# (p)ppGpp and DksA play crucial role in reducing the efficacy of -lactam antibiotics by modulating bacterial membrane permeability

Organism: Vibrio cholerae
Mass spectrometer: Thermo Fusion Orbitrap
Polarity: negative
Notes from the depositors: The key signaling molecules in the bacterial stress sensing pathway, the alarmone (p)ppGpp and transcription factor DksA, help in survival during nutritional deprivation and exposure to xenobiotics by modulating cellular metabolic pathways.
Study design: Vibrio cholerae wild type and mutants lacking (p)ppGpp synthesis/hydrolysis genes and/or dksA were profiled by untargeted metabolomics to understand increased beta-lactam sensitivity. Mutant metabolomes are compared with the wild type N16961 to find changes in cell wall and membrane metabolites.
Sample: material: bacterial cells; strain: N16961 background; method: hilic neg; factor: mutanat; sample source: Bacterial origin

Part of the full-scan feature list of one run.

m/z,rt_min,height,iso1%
342.948,5.73,6.7e3,-
376.794,5.73,6.1e3,-
452.724,5.73,5.5e3,-
359.862,5.73,5.5e3,-
208.944,5.73,5.2e3,-
185.046,5.76,2.4e4,-
141.056,5.76,1.7e4,-
236.971,5.76,1.3e4,-
302.862,5.76,1.1e4,-
173.082,5.76,9.2e3,-
316.728,5.76,8.2e3,-
344.877,5.76,7.8e3,-
190.973,5.76,7.4e3,-
388.664,5.76,6.6e3,-
326.906,5.76,6.2e3,-
356.809,5.76,6.2e3,-
336.778,5.76,5.7e3,-
261.055,5.78,5.4e4,-
234.976,5.78,3.1e4,-
142.020,5.78,1.9e4,-
97.066,5.78,1.6e4,-
117.056,5.78,8.5e3,-
346.789,5.78,7.7e3,-
360.823,5.78,7.6e3,-
416.813,5.78,6.2e3,-
589.284,5.78,6.0e3,-
277.087,5.78,5.9e3,-
346.928,5.78,5.2e3,-
434.755,5.78,4.8e3,-
116.972,5.81,3.4e4,-
191.067,5.81,3.2e4,-
98.967,5.81,2.8e4,-
295.034,5.81,2.1e4,-
331.011,5.81,1.5e4,-
368.967,5.81,1.4e4,-
158.995,5.81,1.4e4,-
239.068,5.81,1.1e4,-
346.162,5.81,7.4e3,-
314.980,5.81,7.4e3,-
296.919,5.81,6.3e3,-
159.965,5.81,5.7e3,-
272.874,5.81,5.6e3,-
316.080,5.84,1.3e4,-
338.776,5.84,8.6e3,-
322.744,5.84,7.7e3,-
238.801,5.84,7.7e3,-
240.798,5.84,7.5e3,-
320.747,5.84,7.1e3,-
390.661,5.84,5.7e3,-
444.766,5.84,5.5e3,-
312.734,5.84,5.3e3,-
375.248,5.84,5.3e3,-
202.026,5.84,5.1e3,-
784.150,5.87,4.3e4,31
134.943,5.87,2.4e4,-
270.859,5.87,1.2e4,-
316.152,5.87,1.1e4,-
169.877,5.87,1.1e4,-
118.969,5.87,1.1e4,-
131.071,5.87,9.3e3,-
294.903,5.87,8.7e3,-
344.791,5.87,8.4e3,-
286.890,5.87,8.2e3,-
246.814,5.87,8.2e3,-
435.270,5.87,7.2e3,-
254.885,5.87,7.2e3,-
134.926,5.87,6.5e3,-
370.833,5.87,6.3e3,-
215.010,5.87,6.2e3,-
264.843,5.87,5.7e3,-
171.066,5.87,5.7e3,-
95.025,5.87,5.0e3,-
176.843,5.87,4.9e3,-
188.056,5.90,3.1e4,-
403.556,5.90,1.7e4,-
145.051,5.90,1.7e4,-
205.083,5.90,1.6e4,-
174.992,5.90,1.4e4,-
159.102,5.90,6.9e3,-
112.040,5.90,5.4e3,-
387.189,5.90,5.3e3,-
156.030,5.93,1.8e4,-
378.098,5.93,1.6e4,-
390.993,5.96,3.9e4,-
576.002,5.96,3.3e4,-
591.976,5.96,2.7e4,-
404.988,5.96,1.6e4,-
332.147,5.96,1.0e4,-
589.997,5.96,9.7e3,-
232.094,5.96,8.5e3,-
243.015,5.96,6.7e3,-
146.517,5.99,5.2e4,-
234.062,5.99,5.2e4,-
145.577,5.99,5.1e4,-
791.084,5.99,5.0e4,17
129.019,5.99,4.8e4,-
766.108,5.99,3.8e4,-
829.040,5.99,3.7e4,-
72.993,5.99,3.6e4,-
352.997,5.99,3.6e4,-
